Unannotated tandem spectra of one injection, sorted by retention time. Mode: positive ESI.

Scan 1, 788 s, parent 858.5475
**Large (>25%)** 184.0737
**Small (<25%)** 86.0971 / 125.0002 / 858.5571 / 185.0775 / 60.0816 / 146.9825

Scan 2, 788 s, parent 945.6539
**Large (>25%)** 184.0736
**Small (<25%)** 86.0971 / 125.0002 / 91.9290 / 945.6484 / 91.9355

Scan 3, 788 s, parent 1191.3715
**Large (>25%)** 184.0735 / 86.0971
**Small (<25%)** 808.5851 / 146.9820 / 809.5811 / 125.0000 / 786.6021 / 625.5159 / 185.0776 / 787.6047 / 749.5025 / 810.5922 / 603.5342 / 98.9847 / 750.5200 / 626.5204 / 95.0860

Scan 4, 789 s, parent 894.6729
**Large (>25%)** 184.0736
**Small (<25%)** 86.0971 / 836.6169 / 125.0001 / 837.6165 / 185.0775 / 835.6024

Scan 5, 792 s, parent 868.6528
**Large (>25%)** 184.0736
**Small (<25%)** 86.0971 / 810.6017 / 125.0002 / 811.6044 / 185.0774

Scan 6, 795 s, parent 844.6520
**Large (>25%)** 184.0736
**Small (<25%)** 786.6019 / 86.0971 / 125.0001 / 787.6047 / 60.0817 / 185.0773

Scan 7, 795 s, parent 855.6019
**Large (>25%)** 184.0736
**Small (<25%)** 86.0971 / 125.0002 / 185.0773 / 796.6246 / 60.0816 / 855.6066 / 797.6290

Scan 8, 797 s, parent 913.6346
**Large (>25%)** 184.0736
**Small (<25%)** 86.0972 / 125.0000 / 91.9324

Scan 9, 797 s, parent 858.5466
**Large (>25%)** 184.0736
**Small (<25%)** 86.0971 / 858.5566 / 125.0002 / 185.0771 / 60.0817 / 146.9819

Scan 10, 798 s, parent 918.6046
**Large (>25%)** 184.0737
**Small (<25%)** 86.0971 / 125.0002 / 264.2675 / 860.5558 / 185.0777 / 576.5725 / 236.2369 / 91.9312 / 900.6313 / 310.2837

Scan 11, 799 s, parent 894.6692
**Large (>25%)** 184.0736
**Small (<25%)** 86.0971 / 836.6162 / 125.0002 / 837.6223 / 185.0774

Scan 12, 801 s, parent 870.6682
**Large (>25%)** 184.0736
**Small (<25%)** 86.0971 / 812.6160 / 125.0002 / 813.6194 / 185.0770

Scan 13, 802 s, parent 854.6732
**Large (>25%)** 184.0736
**Small (<25%)** 86.0971 / 796.6215 / 125.0002 / 797.6259 / 185.0777 / 60.0817

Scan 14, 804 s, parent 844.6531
**Large (>25%)** 184.0736
**Small (<25%)** 86.0971 / 786.6005 / 125.0001 / 787.6072 / 185.0770 / 60.0817

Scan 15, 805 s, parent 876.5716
**Large (>25%)** 184.0736 / 86.0971
**Small (<25%)** 146.9822 / 808.5820 / 91.9305 / 125.0003 / 625.5179 / 185.0776 / 95.0863 / 81.0706 / 809.5840 / 109.1019 / 603.5385 / 104.1075 / 71.0736

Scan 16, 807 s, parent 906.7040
**Large (>25%)** 184.0736
**Small (<25%)** 86.0971 / 848.6533 / 125.0002 / 849.6561 / 91.9332 / 185.0772 / 104.1078

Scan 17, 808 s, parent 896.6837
**Large (>25%)** 184.0736
**Small (<25%)** 838.6321 / 86.0971 / 125.0001 / 839.6361 / 185.0771

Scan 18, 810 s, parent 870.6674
**Large (>25%)** 184.0736
**Small (<25%)** 86.0971 / 812.6148 / 125.0002 / 185.0772 / 813.6199

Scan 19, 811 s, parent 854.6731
**Large (>25%)** 184.0736
**Small (<25%)** 86.0971 / 796.6223 / 125.0002 / 797.6248 / 185.0772 / 60.0817

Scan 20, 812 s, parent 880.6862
**Large (>25%)** 184.0735
**Small (<25%)** 86.0970 / 822.6364 / 125.0001 / 185.0770 / 823.6401 / 104.1073

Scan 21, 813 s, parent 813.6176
**Large (>25%)** 184.0736
**Small (<25%)** 86.0971 / 185.0772 / 125.0002 / 60.0816 / 186.0783

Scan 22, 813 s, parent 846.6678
**Large (>25%)** 184.0735
**Small (<25%)** 788.6158 / 86.0971 / 125.0001 / 789.6190 / 185.0771 / 60.0816

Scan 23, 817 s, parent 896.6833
**Large (>25%)** 184.0737
**Small (<25%)** 86.0971 / 838.6305 / 125.0003 / 839.6382 / 185.0773

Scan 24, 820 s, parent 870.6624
**Large (>25%)** 184.0736
**Small (<25%)** 86.0971 / 812.6138 / 125.0002 / 185.0773 / 813.6181

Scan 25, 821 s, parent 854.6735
**Large (>25%)** 184.0737
**Small (<25%)** 86.0972 / 796.6200 / 125.0003 / 185.0774 / 60.0816 / 797.6181 / 91.9332 / 104.1076

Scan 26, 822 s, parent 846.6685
**Large (>25%)** 184.0736
**Small (<25%)** 788.6163 / 86.0971 / 125.0001 / 185.0772 / 789.6223 / 60.0817

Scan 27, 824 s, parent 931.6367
**Large (>25%)** 184.0737
**Small (<25%)** 86.0971 / 913.6387 / 125.0002 / 91.9294 / 914.6320 / 104.1076 / 931.6377 / 874.6699

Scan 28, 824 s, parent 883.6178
**Large (>25%)** 184.0736
**Small (<25%)** 86.0971 / 125.0002 / 91.9336 / 185.0773 / 883.6193

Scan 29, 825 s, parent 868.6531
**Large (>25%)** 184.0736
**Small (<25%)** 86.0971 / 810.6013 / 125.0002 / 811.5980 / 185.0774 / 91.9318

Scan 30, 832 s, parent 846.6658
**Large (>25%)** 184.0736
**Small (<25%)** 86.0971 / 788.6171 / 125.0002 / 185.0771 / 789.6210 / 60.0817

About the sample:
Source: Homo sapiens
Instrument: Q-Exactive
Preparation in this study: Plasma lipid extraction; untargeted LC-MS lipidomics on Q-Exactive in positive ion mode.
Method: positive mode LC-MS, Q-Exactive
Clinical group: early-stage lung cancer
Material: plasma
Study: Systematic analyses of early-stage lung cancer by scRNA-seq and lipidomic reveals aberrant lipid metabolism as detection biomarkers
